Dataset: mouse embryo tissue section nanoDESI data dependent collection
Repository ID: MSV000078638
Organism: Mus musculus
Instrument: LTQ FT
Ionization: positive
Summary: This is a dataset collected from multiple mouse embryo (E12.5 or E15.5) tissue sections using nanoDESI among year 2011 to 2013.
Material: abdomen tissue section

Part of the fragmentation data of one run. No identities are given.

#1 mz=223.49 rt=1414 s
207.026 100
177.072 91
205.197 21
191.164 6
187.221 6
138.958 5

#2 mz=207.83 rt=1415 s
179.079 100
189.072 54
131.019 30
190.095 16
180.128 15
72.923 12
133.046 11
146.996 10
150.970 9
149.046 9
191.075 8
137.139 8
80.881 7
161.125 6
164.994 6
148.046 6
126.966 5
123.025 5

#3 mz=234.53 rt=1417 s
217.185 100
179.174 37
117.036 23
100.948 19
175.040 19
98.951 13
191.231 13
215.972 10
177.143 9
83.032 9
122.983 8
122.035 8
189.151 7
173.200 7
95.050 7
190.067 6
161.106 6
205.238 6

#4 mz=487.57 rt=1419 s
469.351 100
470.376 75
468.426 42
443.209 40
460.397 29
442.191 22
455.387 20
429.467 20
444.329 19
428.764 18
441.364 15
458.445 15
430.283 15
303.147 15
445.293 14
456.404 13
415.230 12
368.384 12

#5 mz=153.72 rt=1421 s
135.043 100
94.991 44
108.979 32
92.942 31
125.035 28
106.958 28
97.056 16
111.048 16
136.080 16
70.981 9
81.007 8
72.008 7
126.087 5
82.979 4

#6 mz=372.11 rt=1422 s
268.294 100
339.240 34
355.197 23
283.338 20
353.295 19
259.142 14
313.321 11
269.332 10
311.245 9
294.230 8
340.242 7
315.244 6
328.331 6
147.087 6
281.336 6
337.380 5
241.221 5
356.232 4

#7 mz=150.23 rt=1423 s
128.898 100
131.010 65
133.067 59
132.071 55
121.013 51
107.095 26
92.954 23
120.033 22
122.078 16
134.008 11
105.131 9
136.148 8
113.958 6
109.060 5
123.033 5
103.002 4
81.036 4

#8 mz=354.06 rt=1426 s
335.241 100
336.321 42
321.229 32
307.117 21
293.229 18
278.242 14
295.292 13
279.320 10
309.346 9
337.334 8
291.198 7
265.174 7
237.237 7
294.343 6
322.100 6
253.210 6
323.325 5
283.195 5

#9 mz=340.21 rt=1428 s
323.197 100
325.076 93
175.169 21
321.082 18
321.705 17
311.140 16
269.285 14
281.180 14
303.255 13
124.031 9
305.374 9
280.257 5
242.163 4
149.009 4
257.190 4

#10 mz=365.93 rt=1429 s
347.209 100
319.288 73
307.368 59
262.331 53
248.883 52
339.208 47
348.202 46
275.115 42
305.307 33
303.356 26
203.011 24
263.203 22
247.869 21
293.302 21
349.248 17
333.048 16
247.121 15
250.185 13

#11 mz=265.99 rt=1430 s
247.114 100
207.144 79
190.203 72
249.124 66
248.192 54
149.175 46
221.174 34
219.207 33
251.054 32
192.105 30
231.291 29
229.289 27
235.179 26
223.190 22
233.029 20
222.225 19
205.205 18
152.996 17

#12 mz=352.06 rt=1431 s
319.215 100
333.294 39
293.174 31
334.268 19
276.173 19
320.196 19
335.268 15
291.256 13
305.307 11
307.201 7
278.223 7
321.282 7
282.282 7
292.265 6
235.121 6
277.129 5
179.120 5
251.291 4

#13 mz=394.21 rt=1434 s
335.360 100
361.300 93
290.298 85
375.299 77
376.329 52
377.274 41
362.276 36
336.343 30
363.382 30
349.312 30
318.301 28
333.326 22
319.300 21
347.290 20
334.686 20
305.367 18
337.296 15
348.273 15

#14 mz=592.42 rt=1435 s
575.555 100
573.456 95
574.609 71
309.286 49
561.216 33
533.372 32
545.453 28
447.309 28
549.528 27
307.105 22
347.397 20
491.322 20
503.377 20
305.168 20
421.249 19
546.456 19
349.284 19
471.403 19

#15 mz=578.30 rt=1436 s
559.383 100
560.284 60
389.258 44
561.724 40
419.200 40
309.232 40
532.519 38
296.359 28
361.358 27
520.943 26
519.475 26
517.371 25
551.342 24
472.228 22
543.419 22
503.417 22
533.790 21
533.156 21

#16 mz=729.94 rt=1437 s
710.680 100
712.837 81
711.594 61
413.412 54
398.736 52
522.500 48
403.829 40
671.272 37
695.034 34
503.363 34
566.256 32
616.079 29
699.602 29
459.166 27
686.448 27
598.577 25
452.656 25
672.147 24

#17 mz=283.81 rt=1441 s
236.987 100
158.097 75
251.034 44
253.132 44
254.993 35
209.163 26
265.160 8
126.121 7
98.056 6
223.102 5
205.139 4

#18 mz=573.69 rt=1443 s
555.542 100
413.344 82
274.936 73
291.189 59
554.654 47
525.243 38
527.424 34
537.258 34
380.697 31
305.177 29
513.203 29
484.065 28
298.245 27
218.268 24
442.322 24
528.342 23
515.678 22
530.237 20

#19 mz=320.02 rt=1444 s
287.242 100
244.134 37
261.158 30
301.233 28
302.308 17
288.242 13
275.280 9
259.229 8
245.284 6
291.304 6
231.011 5
303.137 5

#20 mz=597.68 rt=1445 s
551.445 100
578.467 56
579.390 56
553.099 32
510.491 22
580.417 22
435.223 21
552.418 21
539.198 21
509.485 19
564.466 17
550.510 15
277.138 15
569.446 14
581.615 14
588.709 13
508.152 13
573.702 13

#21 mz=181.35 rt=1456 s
123.088 100
163.106 67
162.090 36
137.075 33
151.112 30
138.055 25
147.895 25
135.176 23
153.099 21
121.092 19
149.124 19
152.166 19
139.087 18
136.094 18
164.183 16
109.028 12
108.076 11
95.027 10

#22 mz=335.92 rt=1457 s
303.187 100
317.161 89
277.185 62
305.226 41
260.186 36
275.248 18
289.259 16
291.314 14
318.175 14
221.125 8
307.150 7
263.124 7
261.149 7
273.170 6
235.076 5
249.122 5
292.269 5
237.190 5

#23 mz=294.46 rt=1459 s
261.156 100
233.210 33
275.240 28
235.182 19
276.310 8
263.132 6
277.265 6
247.223 5
205.166 5
249.209 4

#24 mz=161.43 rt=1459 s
132.993 100
114.984 54
130.092 32
143.081 25
117.053 21
119.104 19
104.994 11
129.023 10
144.135 8
100.974 7

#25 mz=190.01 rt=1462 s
173.093 100
144.100 73
172.056 66
171.086 55
145.035 27
147.070 22
143.052 22
133.056 21
157.056 13
130.124 11
104.881 10
155.062 10
169.071 9
131.161 9
127.052 9
149.068 7
158.151 7
153.942 6

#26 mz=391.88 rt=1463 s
149.008 100
279.024 35
167.069 26
373.268 7
361.396 6
333.387 6

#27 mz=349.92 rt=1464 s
331.266 100
291.144 82
319.309 51
317.230 47
332.314 43
303.271 36
321.100 34
289.278 29
305.270 26
306.193 21
273.054 20
292.193 18
274.255 18
293.254 18
304.296 14
318.161 11
275.143 10
322.139 8

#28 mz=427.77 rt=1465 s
315.174 100
301.195 94
167.090 19
409.296 15
316.175 14
408.436 13
189.101 11
302.196 8
395.333 7
171.065 6
324.374 5

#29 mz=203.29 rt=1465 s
135.017 100
185.063 51
156.974 33
161.080 23
186.085 23
184.166 18
171.187 11
159.044 10
175.040 10
129.033 8
183.163 8
143.078 8
115.016 7
147.155 7
191.893 7
132.987 7
157.994 6
120.948 6

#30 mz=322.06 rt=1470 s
263.321 100
303.235 88
261.242 83
293.274 81
305.314 67
289.237 65
275.146 46
276.235 46
277.165 32
249.065 32
150.991 30
205.049 28
262.148 27
233.161 24
272.126 24
235.198 24
247.176 23
291.347 18

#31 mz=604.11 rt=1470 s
585.562 100
321.236 64
586.530 52
305.198 36
483.450 36
557.456 36
587.462 32
545.458 26
584.944 22
529.319 22
571.328 20
573.637 19
559.521 18
543.469 17
575.595 17
531.517 17
572.475 15
431.497 14

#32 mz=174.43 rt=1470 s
158.156 100
157.035 73
60.058 48
130.128 48
116.087 43
128.947 12
62.893 10
132.991 8
112.100 7
143.140 7
130.983 6
114.146 6
132.034 6

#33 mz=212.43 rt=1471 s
195.194 100
181.132 92
194.115 72
153.135 18
166.153 13
168.171 13
196.209 11
180.172 10
168.929 10
183.074 9
152.069 9
155.061 9
185.063 7
177.189 6
111.033 6
109.137 6
193.105 6
141.054 5

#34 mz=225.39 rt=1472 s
207.062 100
193.019 45
208.087 24
165.044 21
194.009 6
192.149 6
179.111 5
150.050 5

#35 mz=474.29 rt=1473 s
455.377 100
413.243 77
456.334 68
441.366 49
305.274 47
457.309 45
429.296 43
415.313 40
443.296 30
442.292 26
427.298 25
385.238 24
357.271 23
417.380 20
399.252 19
445.470 18
361.206 18
414.490 17

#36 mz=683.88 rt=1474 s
413.390 100
293.292 30
429.182 26
341.061 15
666.008 7
538.129 6
655.267 6
371.210 5
414.472 5
640.566 5
667.008 5
468.742 5
524.409 4
571.272 4
667.757 4
451.413 4
509.304 4

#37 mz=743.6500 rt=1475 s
725.476 100
724.536 94
726.600 26
697.605 22
683.458 17
698.559 13
710.504 11
711.593 11
699.597 11
669.563 9
662.464 9
571.491 9
668.567 8
682.608 8
399.439 8
485.336 7
685.473 7
712.532 7

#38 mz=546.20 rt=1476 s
527.437 100
425.503 41
487.409 39
544.519 30
528.470 27
501.463 23
517.158 21
485.402 18
513.425 17
499.542 16
515.526 16
529.344 14
526.725 13
503.441 12
470.275 11
457.345 11
429.346 11
500.444 10

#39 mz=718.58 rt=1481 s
587.495 100
687.660 97
699.579 71
461.467 69
573.507 68
447.480 63
463.480 61
700.627 56
701.589 50
475.400 48
671.600 46
559.516 44
435.505 43
601.436 41
477.541 40
588.574 40
685.490 39
449.362 33

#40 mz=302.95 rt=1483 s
285.220 100
284.094 77
229.862 27
256.222 22
212.122 19
259.094 14
190.043 13
260.114 12
191.022 11
270.116 11
244.189 11
245.209 10
265.774 9
258.091 8
212.969 7
227.054 6
217.218 6
242.268 6

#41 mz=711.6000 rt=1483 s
413.327 100
321.275 65
693.501 56
679.572 43
694.579 39
678.836 30
692.429 30
653.401 22
677.982 20
439.524 19
695.853 19
665.434 18
441.457 16
680.549 16
594.301 15
664.370 14
690.078 14
675.355 14

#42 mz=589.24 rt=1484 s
530.679 100
570.504 99
571.527 91
572.433 64
531.803 48
528.877 45
544.583 35
557.344 34
528.139 31
560.533 31
469.489 30
529.637 29
399.390 27
546.290 26
500.349 26
476.252 24
371.272 23
307.192 22

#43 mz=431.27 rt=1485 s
402.197 100
311.388 47
403.221 20
326.191 15
413.247 13
371.269 12
398.359 9
399.378 8
305.210 6
373.219 5
372.266 5
412.451 5
404.320 4

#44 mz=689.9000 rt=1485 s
571.480 100
671.486 82
629.526 68
527.303 65
559.493 53
630.401 53
670.753 49
509.369 49
433.348 47
447.463 46
657.458 45
631.425 41
672.511 40
461.404 37
628.731 34
573.408 34
543.477 31
503.388 27

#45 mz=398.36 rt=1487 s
365.241 100
379.242 62
339.199 44
337.312 42
380.237 28
322.138 28
286.157 27
366.198 26
307.300 25
309.233 22
354.281 17
142.827 16
323.191 16
308.257 15
285.183 13
351.141 13
361.315 13
319.341 12

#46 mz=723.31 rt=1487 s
689.603 100
690.602 81
691.551 34
704.697 16
705.566 15
587.653 14
663.514 10
648.645 9
665.371 7
664.339 7
607.312 7
465.406 7
721.599 7
676.567 7
703.683 7
549.507 6
659.285 6
679.537 6

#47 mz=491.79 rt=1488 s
459.432 100
473.407 36
431.387 19
433.399 18
447.436 15
474.283 10
445.469 9
375.136 9
455.251 8
458.460 8
472.324 8
461.549 7
432.429 7
373.421 6
448.382 5
446.415 5
349.426 5
319.116 5

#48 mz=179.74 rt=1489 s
90.052 100
100.963 77
161.051 73
162.052 66
121.983 44
158.880 33
91.096 30
137.036 26
106.994 25
136.060 24
146.969 22
134.893 19
132.888 18
149.132 16
150.126 14
87.956 14
107.997 13
148.155 13

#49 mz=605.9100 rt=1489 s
587.507 100
586.586 75
588.545 55
545.446 30
559.533 26
547.458 23
573.479 20
560.549 19
546.451 17
437.487 17
574.453 17
323.293 14
558.590 14
561.512 13
531.507 12
305.223 12
517.583 11
503.480 10

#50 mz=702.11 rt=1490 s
683.380 100
419.171 94
684.498 71
685.616 51
682.482 43
643.564 42
447.377 35
645.544 31
473.464 30
311.312 30
571.526 29
371.248 29
657.611 27
445.348 26
656.518 24
584.712 24
451.273 23
669.353 22

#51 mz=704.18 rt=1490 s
685.427 100
686.601 86
645.408 59
673.436 59
447.345 52
684.561 52
475.284 51
657.553 50
613.153 48
643.383 48
573.541 46
421.399 45
585.438 42
702.552 40
559.421 35
413.274 33
671.653 32
646.398 31

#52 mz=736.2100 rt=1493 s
717.479 100
703.590 99
589.362 39
479.373 22
689.490 21
718.568 20
463.282 18
465.463 18
704.578 16
575.563 15
615.429 15
547.347 14
451.432 14
603.553 13
573.551 12
590.462 12
561.642 12
507.456 11

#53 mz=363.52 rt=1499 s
246.889 100
148.995 65
264.926 21
276.004 5

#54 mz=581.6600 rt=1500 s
563.476 100
521.666 88
546.315 80
562.502 80
469.335 73
549.592 69
261.225 61
545.440 58
535.332 54
553.451 53
491.151 49
455.238 46
534.389 46
339.364 34
564.666 32
279.866 30
295.124 30
438.493 29

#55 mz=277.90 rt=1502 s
245.030 100
259.191 80
218.956 44
249.248 44
260.226 39
261.255 38
217.193 36
201.169 32
233.143 28
221.198 26
189.228 25
215.260 23
191.215 23
203.151 22
232.198 22
193.117 20
231.137 15
177.173 14

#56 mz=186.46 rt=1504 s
168.019 100
169.036 29
83.937 17
154.130 15
82.014 10
140.157 10
143.056 10
145.121 8
141.138 8
122.981 6
156.977 5
87.946 5
107.971 4
130.088 4

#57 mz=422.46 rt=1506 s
321.209 100
391.307 78
363.331 52
405.463 39
403.294 37
389.335 29
318.322 29
147.056 26
361.236 25
404.314 25
365.230 22
346.284 22
378.240 15
390.289 15
322.150 14
221.092 13
203.102 11
364.218 11

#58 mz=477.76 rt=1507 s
459.427 100
460.315 63
445.360 48
419.438 39
365.273 37
449.249 33
403.284 29
359.174 27
431.321 26
420.491 26
373.434 17
337.228 17
305.223 15
389.369 15
387.236 14
417.281 14
418.265 14
357.244 14

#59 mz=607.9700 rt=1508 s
589.567 100
588.756 99
590.638 87
575.434 45
561.480 38
477.355 37
549.544 35
547.579 34
562.761 26
576.415 25
461.397 25
491.328 24
463.408 24
489.168 22
546.783 19
533.608 19
305.218 17
307.287 16

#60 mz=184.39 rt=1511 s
125.012 100
138.058 76
156.046 68
165.940 63
167.067 59
86.040 44
141.010 23
152.930 19
155.133 17
85.034 16
99.920 15
140.159 15
151.844 12
73.915 10
111.980 10
156.920 10
123.980 9
102.084 7

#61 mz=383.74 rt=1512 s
365.243 100
351.289 80
364.309 42
323.300 27
325.286 17
366.283 17
350.234 16
324.275 16
337.294 14
293.210 13
308.216 12
339.422 11
347.273 10
321.205 10
307.226 9
327.228 9
253.198 9
353.294 8

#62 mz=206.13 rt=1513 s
146.962 100
187.040 14
161.002 11
188.162 9
149.009 7
189.131 7
160.056 4
162.927 4

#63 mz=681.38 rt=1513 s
663.459 100
649.461 70
648.578 65
662.530 50
606.459 38
647.760 28
634.479 23
664.529 21
620.283 21
637.299 20
636.331 20
621.270 20
661.729 19
623.312 17
534.601 17
568.143 16
569.158 16
507.419 15

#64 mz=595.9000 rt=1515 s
563.585 100
577.503 94
576.564 73
449.373 57
562.867 34
509.267 31
551.319 31
578.470 27
463.533 27
435.349 26
483.224 24
450.348 22
535.562 21
549.400 21
479.465 19
477.392 19
537.358 18
534.880 16

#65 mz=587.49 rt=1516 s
569.556 100
568.717 53
529.513 24
541.511 24
570.650 22
543.451 15
527.407 14
555.446 12
528.481 10
542.462 10
540.593 8
557.574 8
526.503 8
558.490 8
515.517 8
551.358 8
554.486 8
473.463 7

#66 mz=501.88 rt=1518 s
483.406 100
484.304 71
482.729 65
485.365 59
389.129 59
472.271 51
469.325 47
443.247 42
470.455 42
444.422 41
457.298 39
381.449 32
441.342 30
471.407 27
456.299 27
411.190 27
331.059 24
442.448 23

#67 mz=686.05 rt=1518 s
667.397 100
669.336 89
413.404 66
684.477 58
639.489 56
653.542 54
557.646 49
655.369 49
668.399 48
640.543 48
657.389 46
627.659 44
625.348 44
652.545 43
295.069 42
598.425 36
624.361 34
573.109 33

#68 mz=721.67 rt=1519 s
413.314 100
689.634 83
688.845 40
690.630 36
675.538 30
703.532 27
331.284 22
661.436 21
587.461 21
549.560 20
662.428 20
330.236 20
704.629 18
414.444 16
647.482 16
659.032 16
465.386 13
674.510 12

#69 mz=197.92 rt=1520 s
179.062 100
165.112 54
122.016 47
123.037 36
180.049 29
154.106 28
137.118 22
166.115 19
181.144 15
153.068 13
151.151 13
110.917 12
139.060 11
168.814 11
138.096 10
192.179 9
157.059 8
183.069 8

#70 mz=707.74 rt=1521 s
689.599 100
688.464 61
675.585 61
690.662 58
587.605 51
676.631 45
661.603 42
588.654 37
465.393 32
663.422 30
662.548 29
647.457 28
449.233 28
595.087 27
560.540 24
577.524 24
648.733 24
435.367 24

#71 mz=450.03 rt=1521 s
431.328 100
433.479 61
432.453 60
419.290 51
389.259 37
405.310 32
403.287 31
337.293 27
335.191 24
393.400 21
391.423 19
417.364 18
323.265 16
349.258 16
321.279 16
305.341 16
363.351 14
361.238 14

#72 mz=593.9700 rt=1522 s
575.868 100
547.401 70
574.809 48
576.608 41
477.360 37
463.381 35
561.119 28
355.021 27
481.322 26
493.541 24
509.384 24
356.326 23
531.295 22
365.198 22
379.803 22
549.374 21
558.558 20
311.337 20

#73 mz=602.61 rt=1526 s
583.494 100
574.228 46
528.143 42
543.499 29
498.221 28
483.496 26
585.489 21
555.489 19
573.232 16
557.485 15
529.383 15
541.426 14
513.506 13
571.629 13
569.486 12
331.254 12
530.402 11
482.226 11

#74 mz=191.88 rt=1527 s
173.191 100
174.111 85
175.061 25
133.038 24
147.146 17
130.052 17
129.003 13
149.119 8
148.135 8
121.094 8
85.965 7
134.064 6
119.010 6
170.200 5
117.033 5
109.057 5
123.928 5
163.946 4
